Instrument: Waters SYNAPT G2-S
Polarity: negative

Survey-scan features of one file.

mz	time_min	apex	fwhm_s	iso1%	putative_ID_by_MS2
317.124	2.68	1.8e4	26	-
549.161	2.68	1.4e4	17	-
173.082	2.68	1.1e4	21	-
333.156	2.68	8.9e3	21	-
256.119	2.68	7.0e3	21	-
447.094	2.75	2.0e6	21	-
271.062	2.75	7.2e5	21	-
545.061	2.75	2.0e5	17	-
175.025	2.75	8.8e4	14	-
273.008	2.75	5.8e4	12	-
187.007	2.75	4.8e4	26	-
113.024	2.75	3.2e4	21	-
199.997	2.75	2.9e4	22	-
359.135	2.75	1.9e4	17	-
193.051	2.75	1.7e4	17	-
429.176	2.75	5.6e3	30	-
165.056	2.83	1.9e5	17	-
147.045	2.83	8.7e4	37	-
375.166	2.83	7.2e4	17	-
212.002	2.83	6.5e4	17	-
403.197	2.83	3.7e4	21	-
119.050	2.83	2.2e4	25	-
171.103	2.83	1.5e4	25	-
475.089	2.83	1.4e4	22	-
573.129	2.83	9.5e3	22	-
299.057	2.83	7.8e3	26	-
427.197	2.83	7.0e3	25	-
521.131	2.83	5.8e3	26	-
499.149	2.83	5.6e3	46	-
569.097	2.83	5.3e3	17	-
264.091	2.83	4.9e3	35	-
373.150	2.83	4.8e3	43	-
463.125	2.83	3.8e3	30	-
519.115	2.83	3.8e3	30	-
429.212	2.83	3.8e3	21	-
217.108	2.89	3.2e5	17	-
222.077	2.89	8.2e4	17	-
349.002	2.89	6.9e4	25	15
345.119	2.89	3.8e4	26	-
353.033	2.89	1.9e4	25	-
461.073	2.89	1.4e4	21	-
334.133	2.89	1.2e4	21	-
335.171	2.89	1.1e4	26	-
375.130	2.89	9.1e3	17	-
155.108	2.89	8.8e3	26	-
223.061	2.89	8.5e3	17	-
240.124	2.89	6.3e3	33	-
397.150	2.89	5.9e3	37	-
304.122	2.89	4.9e3	17	-
367.144	2.89	3.7e3	17	-
441.176	2.89	3.5e3	54	-
349.150	2.97	2.0e5	16	-
346.096	2.97	1.3e5	16	-
273.077	2.97	6.5e4	16	-
345.155	2.97	3.2e4	21	-
638.144	2.97	2.1e4	25	-
371.133	2.97	1.4e4	16	-
461.109	2.97	1.4e4	21	-
378.159	2.97	1.2e4	16	-
306.138	2.97	1.1e4	16	-
199.097	2.97	6.6e3	16	-
411.130	2.97	4.4e3	21	-
283.119	2.97	3.8e3	21	-
447.093	3.03	9.6e5	17	19
172.098	3.03	4.1e5	17	7
361.150	3.03	9.4e4	21	-
469.075	3.03	7.1e4	21	-
567.042	3.03	6.1e4	17	-
380.175	3.03	5.3e4	17	-
309.101	3.03	2.4e4	21	-
121.029	3.03	2.3e4	12	-
607.130	3.03	1.7e4	17	-
236.093	3.03	9.6e3	24	-
363.075	3.03	7.2e3	16	-
379.013	3.03	7.1e3	24	-
379.176	3.03	6.2e3	21	-
383.133	3.03	5.9e3	30	-
481.100	3.03	5.7e3	21	-
335.022	3.09	6.5e4	38	15
320.117	3.09	5.8e4	12	-
376.143	3.09	4.6e4	12	-
577.119	3.09	3.8e4	12	27
215.002	3.09	1.8e4	21	-
255.066	3.09	1.8e4	17	-
439.160	3.09	1.2e4	29	-
403.160	3.09	8.8e3	16	-
289.165	3.09	8.0e3	16	-
431.192	3.09	7.9e3	16	33
256.067	3.09	5.7e3	12	-
285.170	3.09	5.4e3	25	-
509.039	3.09	3.6e3	47	-
253.051	3.18	4.6e5	29	-
383.171	3.18	4.5e4	17	-
347.134	3.18	4.4e4	17	-
175.025	3.18	3.0e4	17	-
242.140	3.18	2.5e4	17	-
359.134	3.18	2.2e4	17	-
113.024	3.18	2.0e4	17	-
359.171	3.18	8.8e3	22	-
259.028	3.18	6.5e3	17	-
333.084	3.18	3.7e3	16	-
218.979	3.18	3.6e3	17	-
417.119	3.24	2.9e6	14	-
433.113	3.24	4.5e4	17	-
515.086	3.24	3.6e4	17	-
367.013	3.24	1.1e4	26	-
489.104	3.24	6.6e3	41	-
385.187	3.32	6.5e5	17	-
363.018	3.32	1.0e5	22	16	C16H11O8S-
278.107	3.32	5.7e4	29	-
377.145	3.32	5.2e4	17	19
332.117	3.32	3.5e4	17	14
283.061	3.32	3.3e4	26	17
201.113	3.32	3.1e4	14	-
347.171	3.32	1.9e4	17	-
363.166	3.32	1.7e4	14	-
433.208	3.32	1.5e4	17	-
453.174	3.32	1.3e4	29	-
547.146	3.32	1.3e4	26	-
325.093	3.32	9.3e3	22	-
435.223	3.32	6.9e3	22	-
271.155	3.32	5.5e3	38	-
331.140	3.32	4.0e3	46	-
268.038	3.38	2.2e4	21	-
119.050	3.38	1.9e4	21	-
607.130	3.38	1.6e4	26	34
365.032	3.38	1.3e4	21	16
364.997	3.38	6.3e3	29	-
285.040	3.38	4.6e3	80	28
285.076	3.38	4.5e3	21	-
354.989	3.38	4.3e3	33	-
417.213	3.38	3.7e3	16	-
269.046	3.46	6.5e5	16	13
615.067	3.46	7.8e4	21	-
505.099	3.46	6.1e4	16	-
289.165	3.46	8.7e3	16	-
508.155	3.46	7.9e3	17	-
271.025	3.46	5.0e3	29	-
268.065	3.52	1.1e5	21	13
291.091	3.52	2.1e4	21	-
137.024	3.52	1.6e4	12	-
503.120	3.52	1.2e4	21	-
306.138	3.52	1.2e4	24	-
405.213	3.52	1.1e4	16	-
172.077	3.52	8.4e3	16	-
184.098	3.52	6.3e3	21	-
295.130	3.58	1.3e5	21	-
349.002	3.58	2.7e4	33	17
433.114	3.58	2.2e4	16	-
252.034	3.58	2.0e4	16	-
217.018	3.58	1.3e4	29	-
347.135	3.58	8.2e3	21	-
287.150	3.58	7.6e3	16	-
267.124	3.58	7.2e3	16	-
577.120	3.58	6.7e3	26	-
362.164	3.58	6.1e3	38	-
557.134	3.58	4.7e3	38	39
388.015	3.58	4.0e3	16	-
383.171	3.67	6.1e4	17	18
485.167	3.67	4.7e4	25	21
193.035	3.67	1.8e4	21	-
373.150	3.67	1.3e4	21	-
236.093	3.67	1.1e4	21	-
381.101	3.67	8.0e3	17	-
185.118	3.67	5.9e3	33	-
451.158	3.67	3.9e3	17	-
187.098	3.73	2.7e5	13	-
209.080	3.73	4.1e4	17	-
242.140	3.73	3.4e4	17	13
254.140	3.73	3.1e4	22	15
344.117	3.73	1.1e4	21	-
362.089	3.73	4.0e3	22	-
374.090	3.73	3.6e3	29	-
336.149	3.81	4.5e4	13	-
797.157	3.81	1.6e4	13	-
389.145	3.81	1.6e4	22	-
256.156	3.81	1.4e4	20	-
321.156	3.81	1.2e4	33	19
505.099	3.81	9.9e3	17	-
245.139	3.81	8.7e3	17	-
347.171	3.81	7.3e3	17	-
186.114	3.81	7.0e3	13	-
447.130	3.87	2.2e4	17	24
387.166	3.87	1.5e4	17	-
239.129	3.87	7.4e3	17	-
260.873	3.87	6.2e3	116	-
306.995	3.87	3.9e3	17	-
337.039	3.95	2.9e5	29	13
385.151	3.95	1.5e4	16	-
199.098	3.95	9.2e3	16	-
283.119	3.95	6.1e3	16	-
407.008	3.95	3.7e3	34	24
380.175	4.01	3.1e4	12	19
361.187	4.01	2.6e4	12	-
399.130	4.01	8.0e3	17	-
251.130	4.01	6.2e3	17	-
184.098	4.01	6.2e3	17	-
418.210	4.01	5.7e3	24	-
405.177	4.01	5.1e3	37	-
359.171	4.01	4.8e3	25	-
